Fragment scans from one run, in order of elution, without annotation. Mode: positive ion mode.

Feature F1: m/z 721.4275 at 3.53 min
106.0769 : 8
129.1026 : 8
155.0707 : 8
166.0889 : 7
167.1103 : 8
187.1432 : 14
193.0282 : 8
195.1221 : 8
239.1263 : 7
263.1337 : 10
265.1597 : 8
287.1562 : 8
309.1195 : 9
380.1676 : 9
385.1301 : 8
507.1636 : 8
525.2788 : 9
580.3448 : 8
650.3696 : 9
685.2784 : 8
703.2148 : 10
709.5770 : 8
710.4000 : 9
718.3791 : 9
718.9142 : 29
719.2855 : 9
719.4090 : 11
721.4173 : 100

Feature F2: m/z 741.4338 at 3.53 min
133.0845 : 13
155.0707 : 12
166.0864 : 10
167.0897 : 10
175.0926 : 13
177.1157 : 13
240.1582 : 10
268.1693 : 10
305.1570 : 12
331.1690 : 12
375.2108 : 13
381.1878 : 10
393.2032 : 21
437.2366 : 15
460.2887 : 12
481.2445 : 10
481.2766 : 13
589.3504 : 10
729.9341 : 18
730.4305 : 40
730.9374 : 29
732.4147 : 13
732.9132 : 21
738.4435 : 76
738.9483 : 68
739.2177 : 13
739.4499 : 39
741.4271 : 100

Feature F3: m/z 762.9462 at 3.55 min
111.0817 : 7
125.0602 : 8
133.0838 : 18
177.1073 : 7
217.1071 : 8
239.1499 : 8
249.1062 : 10
287.1451 : 10
330.1051 : 8
331.1173 : 10
343.1000 : 20
344.1050 : 9
349.1811 : 13
401.1599 : 15
437.2329 : 7
484.2880 : 7
525.2886 : 8
569.3066 : 9
582.2955 : 8
637.2682 : 7
657.3625 : 6
725.2376 : 9
741.3879 : 10
751.9482 : 10
754.4253 : 10
760.4587 : 84
760.9617 : 49
762.9371 : 100

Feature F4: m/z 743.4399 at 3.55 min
113.0580 : 7
133.0835 : 11
155.0681 : 9
157.0965 : 12
177.1096 : 18
181.0842 : 7
199.0928 : 10
204.1272 : 8
247.1645 : 9
268.0714 : 9
278.1448 : 9
323.1259 : 7
377.2176 : 8
480.2363 : 7
505.1638 : 9
613.3409 : 7
651.5256 : 8
674.1802 : 10
698.7032 : 8
716.9091 : 7
721.9432 : 8
730.3760 : 7
737.4318 : 8
740.1283 : 8
740.9250 : 27
741.4271 : 26
741.9393 : 14
743.4297 : 100

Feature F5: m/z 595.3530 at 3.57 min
107.0479 : 6
126.0900 : 5
152.0679 : 3
166.0845 : 12
167.0885 : 2
178.0831 : 4
180.0991 : 5
187.1063 : 3
213.1346 : 4
225.1350 : 3
271.1428 : 5
272.1492 : 4
283.1674 : 6
284.1732 : 3
285.1571 : 24
295.0976 : 4
303.1698 : 2
307.1681 : 17
308.1697 : 5
343.1603 : 3
344.1679 : 6
345.1795 : 46
346.1829 : 13
349.1798 : 6
361.1761 : 3
391.1934 : 3
470.2598 : 3
595.3476 : 100

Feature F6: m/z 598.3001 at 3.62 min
121.1070 : 9
125.0013 : 27
163.0741 : 8
178.0870 : 7
184.0723 : 64
185.0666 : 8
225.1422 : 8
227.1244 : 7
272.1527 : 7
283.1810 : 9
295.0973 : 8
304.0682 : 8
313.1876 : 8
321.1862 : 7
329.2028 : 7
333.1610 : 8
346.1867 : 8
400.8353 : 9
456.5044 : 9
472.2921 : 9
500.7855 : 8
509.9343 : 8
520.6257 : 8
526.8135 : 8
592.6514 : 8
595.3449 : 15
596.6512 : 8
598.2974 : 100

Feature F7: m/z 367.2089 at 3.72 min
111.0776 : 9
123.0863 : 7
125.0573 : 6
167.0999 : 7
179.9944 : 6
195.0971 : 39
196.0995 : 11
197.1128 : 11
223.1033 : 6
223.1538 : 7
234.1107 : 7
236.1166 : 9
241.0824 : 7
251.1313 : 6
251.1628 : 7
267.1595 : 13
271.1991 : 7
279.1272 : 7
291.1793 : 6
305.1439 : 8
315.2210 : 6
332.2181 : 8
348.1819 : 7
349.1932 : 15
356.0927 : 8
365.1348 : 100
365.1950 : 30
367.2099 : 20

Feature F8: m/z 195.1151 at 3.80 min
98.9617 : 8
111.0229 : 7
114.9664 : 8
120.0763 : 8
121.0397 : 16
122.0560 : 7
123.0244 : 8
125.0323 : 14
133.0630 : 8
133.0882 : 8
139.0508 : 7
151.0474 : 8
151.1052 : 7
152.9560 : 8
153.0652 : 6
167.0894 : 8
168.0468 : 11
176.1077 : 9
177.1061 : 9
185.1005 : 11
187.1293 : 9
195.1124 : 100

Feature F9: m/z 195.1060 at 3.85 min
105.0325 : 100
106.0361 : 12
107.0350 : 2
121.1002 : 2
123.0430 : 15
129.0550 : 2
135.1141 : 3
136.1194 : 2
177.0904 : 5
183.0720 : 2

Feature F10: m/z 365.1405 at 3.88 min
115.0507 : 67
119.0502 : 51
138.0161 : 64
150.0632 : 49
167.0740 : 100
171.0966 : 54
204.0758 : 67
223.0792 : 59
227.1779 : 54
228.0898 : 49
241.1530 : 54
244.0826 : 54
267.1345 : 49
272.0965 : 59
285.0404 : 64
293.2077 : 51
313.1759 : 46
316.6800 : 69
319.0869 : 62
336.1111 : 54
346.1862 : 59
348.1886 : 79
350.2145 : 49
363.1743 : 38

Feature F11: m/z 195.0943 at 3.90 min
105.0323 : 100
105.0758 : 9
106.0350 : 16
107.0463 : 5
107.0846 : 12
121.0631 : 7
123.0426 : 32
133.1006 : 9
139.0516 : 5
150.1268 : 6
159.0923 : 7
175.1486 : 7
177.0918 : 19
178.1055 : 7
184.0580 : 7
193.0822 : 10
193.1538 : 7

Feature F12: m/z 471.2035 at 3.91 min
109.0668 : 8
115.0518 : 8
123.0863 : 8
133.0586 : 7
133.0999 : 9
135.0867 : 9
137.0558 : 7
150.1001 : 7
162.0728 : 8
169.1028 : 8
175.0758 : 7
185.0926 : 8
185.1142 : 9
189.0928 : 8
201.0822 : 8
235.0732 : 20
240.0740 : 8
261.1077 : 20
309.1464 : 100
310.1491 : 19
311.1507 : 11
329.0945 : 8
334.1814 : 8
375.2255 : 8
454.2514 : 8
468.2624 : 10
469.2203 : 12
469.2607 : 13

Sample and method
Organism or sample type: Homo sapiens
Acquired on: maXis
Preparation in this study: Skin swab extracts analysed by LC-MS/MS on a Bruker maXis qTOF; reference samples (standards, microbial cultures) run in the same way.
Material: skin swab
Project: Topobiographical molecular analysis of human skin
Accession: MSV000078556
